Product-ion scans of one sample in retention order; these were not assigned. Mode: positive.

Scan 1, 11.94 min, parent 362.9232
158.962 Th / 100.0
162.051 Th / 10.0
184.984 Th / 8.1
226.945 Th / 21.2
227.928 Th / 5.8
237.166 Th / 6.9
250.010 Th / 5.2
360.355 Th / 6.9
361.152 Th / 7.0
361.240 Th / 6.7

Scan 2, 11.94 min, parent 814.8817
134.999 Th / 25.4
158.960 Th / 12.0
162.050 Th / 8.5
200.948 Th / 20.2
226.950 Th / 47.3
270.976 Th / 100.0
271.980 Th / 10.8
342.045 Th / 8.9
406.955 Th / 12.8
474.922 Th / 11.3

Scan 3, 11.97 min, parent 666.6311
132.985 Th / 4.3
158.963 Th / 23.1
190.965 Th / 3.1
216.971 Th / 3.2
226.947 Th / 31.6
309.270 Th / 6.6
311.291 Th / 100.0
312.291 Th / 31.6
362.899 Th / 3.7
392.872 Th / 3.2

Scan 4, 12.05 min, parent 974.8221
158.961 Th / 16.1
226.950 Th / 100.0
270.953 Th / 4.2
270.979 Th / 4.3
294.936 Th / 17.5
298.035 Th / 4.3
362.928 Th / 47.7
430.914 Th / 34.4
498.913 Th / 10.2
566.893 Th / 9.7

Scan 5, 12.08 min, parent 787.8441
158.964 Th / 23.6
184.070 Th / 48.2
200.944 Th / 13.0
226.951 Th / 100.0
243.940 Th / 36.5
244.977 Th / 21.7
311.923 Th / 15.7
312.042 Th / 16.5
336.917 Th / 10.2
362.927 Th / 11.6

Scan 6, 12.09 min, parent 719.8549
134.981 Th / 13.0
135.003 Th / 16.0
158.965 Th / 37.1
176.064 Th / 9.2
200.958 Th / 11.5
226.897 Th / 11.7
226.949 Th / 100.0
243.945 Th / 28.4
244.981 Th / 13.8
312.034 Th / 9.0

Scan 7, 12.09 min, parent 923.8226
135.003 Th / 16.4
158.963 Th / 19.3
226.951 Th / 100.0
270.978 Th / 19.4
336.929 Th / 11.4
362.927 Th / 13.6
379.913 Th / 10.8
430.877 Th / 11.0
430.920 Th / 21.3
448.894 Th / 9.8

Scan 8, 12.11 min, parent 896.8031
200.953 Th / 16.0
216.918 Th / 16.5
218.920 Th / 9.6
226.951 Th / 100.0
270.979 Th / 13.3
352.897 Th / 16.4
362.923 Th / 16.4
420.869 Th / 13.9
430.916 Th / 15.5
488.861 Th / 11.9

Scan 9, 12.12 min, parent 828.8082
135.001 Th / 10.5
158.963 Th / 10.9
200.951 Th / 14.0
216.924 Th / 30.0
218.914 Th / 11.8
226.951 Th / 100.0
270.972 Th / 10.1
352.901 Th / 23.5
362.918 Th / 9.8
420.877 Th / 15.1

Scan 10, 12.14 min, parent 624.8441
135.002 Th / 7.7
158.962 Th / 35.0
200.957 Th / 21.5
216.919 Th / 41.2
218.913 Th / 12.5
226.950 Th / 53.1
477.994 Th / 11.2
540.005 Th / 22.2
622.027 Th / 100.0
623.024 Th / 20.4

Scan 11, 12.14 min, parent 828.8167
158.964 Th / 22.0
216.920 Th / 77.4
218.920 Th / 14.5
226.910 Th / 14.8
226.947 Th / 100.0
352.902 Th / 13.7
354.893 Th / 10.1
362.932 Th / 10.2
420.882 Th / 13.1
422.886 Th / 9.3

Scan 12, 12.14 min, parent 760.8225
158.969 Th / 9.8
184.070 Th / 65.9
200.951 Th / 16.7
216.923 Th / 34.7
218.918 Th / 13.2
226.951 Th / 100.0
284.907 Th / 7.7
352.890 Th / 10.2
420.881 Th / 10.3
690.633 Th / 6.1

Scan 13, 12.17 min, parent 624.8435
158.962 Th / 20.7
200.944 Th / 7.1
216.920 Th / 28.3
226.953 Th / 26.0
475.994 Th / 8.8
477.977 Th / 8.2
540.010 Th / 16.1
621.909 Th / 9.2
622.029 Th / 100.0
623.034 Th / 15.9

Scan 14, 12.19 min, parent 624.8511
158.961 Th / 26.5
200.942 Th / 11.6
216.922 Th / 30.5
226.953 Th / 29.9
331.954 Th / 8.1
477.977 Th / 8.6
540.006 Th / 22.7
621.909 Th / 8.1
622.032 Th / 100.0
623.028 Th / 15.4

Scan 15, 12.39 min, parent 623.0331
393.965 Th / 20.1
413.980 Th / 13.6
415.967 Th / 14.8
455.980 Th / 15.0
475.995 Th / 24.7
477.991 Th / 40.2
540.002 Th / 94.1
541.003 Th / 15.0
558.019 Th / 30.4
623.033 Th / 100.0

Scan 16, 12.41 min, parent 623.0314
331.954 Th / 17.4
393.969 Th / 25.7
413.979 Th / 17.3
415.966 Th / 13.0
455.984 Th / 25.3
475.988 Th / 23.5
477.991 Th / 45.7
540.005 Th / 97.6
558.013 Th / 39.3
623.033 Th / 100.0

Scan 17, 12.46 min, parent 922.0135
146.985 Th / 5.1
158.962 Th / 10.8
301.119 Th / 11.0
302.139 Th / 7.5
683.719 Th / 5.1
922.018 Th / 100.0

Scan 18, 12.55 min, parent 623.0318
393.971 Th / 26.5
413.979 Th / 13.5
415.975 Th / 15.6
455.987 Th / 21.4
475.993 Th / 21.8
477.992 Th / 39.4
540.005 Th / 94.8
541.010 Th / 12.7
558.017 Th / 40.0
623.034 Th / 100.0

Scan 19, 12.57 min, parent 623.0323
393.969 Th / 23.7
413.976 Th / 19.1
415.970 Th / 18.5
455.990 Th / 20.0
475.991 Th / 21.7
477.990 Th / 36.7
540.006 Th / 100.0
541.006 Th / 12.6
558.020 Th / 37.3
623.033 Th / 100.0

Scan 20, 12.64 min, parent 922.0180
212.970 Th / 3.9
301.140 Th / 15.2
565.959 Th / 4.4
594.208 Th / 2.6
622.051 Th / 3.0
644.010 Th / 4.7
677.950 Th / 2.9
739.940 Th / 2.7
789.917 Th / 2.7
922.005 Th / 100.0

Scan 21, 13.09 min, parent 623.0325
331.952 Th / 12.3
393.971 Th / 19.1
413.978 Th / 16.0
415.974 Th / 13.8
455.988 Th / 16.2
475.988 Th / 23.1
477.989 Th / 37.2
540.005 Th / 100.0
558.017 Th / 34.6
623.031 Th / 98.3

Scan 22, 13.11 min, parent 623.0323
331.953 Th / 12.1
393.971 Th / 23.4
413.975 Th / 16.1
415.972 Th / 14.5
455.988 Th / 20.3
475.994 Th / 23.1
477.989 Th / 34.9
540.007 Th / 100.0
558.019 Th / 36.3
623.032 Th / 96.3

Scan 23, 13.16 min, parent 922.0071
197.124 Th / 1.5
301.124 Th / 2.5
302.115 Th / 1.5
622.017 Th / 2.9
677.970 Th / 2.8
790.002 Th / 3.4
922.012 Th / 100.0

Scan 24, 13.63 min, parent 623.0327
331.954 Th / 11.1
393.968 Th / 20.9
413.974 Th / 13.8
415.969 Th / 14.8
455.985 Th / 18.6
475.994 Th / 21.8
477.989 Th / 34.9
540.007 Th / 100.0
558.017 Th / 33.5
623.032 Th / 93.0

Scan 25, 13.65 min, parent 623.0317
331.955 Th / 12.3
393.970 Th / 26.4
413.978 Th / 18.6
415.973 Th / 16.8
455.987 Th / 21.1
475.995 Th / 27.7
477.991 Th / 43.8
540.007 Th / 98.6
558.017 Th / 38.2
623.030 Th / 100.0

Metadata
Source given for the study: animalia
Mass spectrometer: maXis
Preparation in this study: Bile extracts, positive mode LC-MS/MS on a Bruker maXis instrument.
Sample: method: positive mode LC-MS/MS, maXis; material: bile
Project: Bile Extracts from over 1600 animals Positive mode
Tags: Bile Acids, Animals, Bile Salts
Accession: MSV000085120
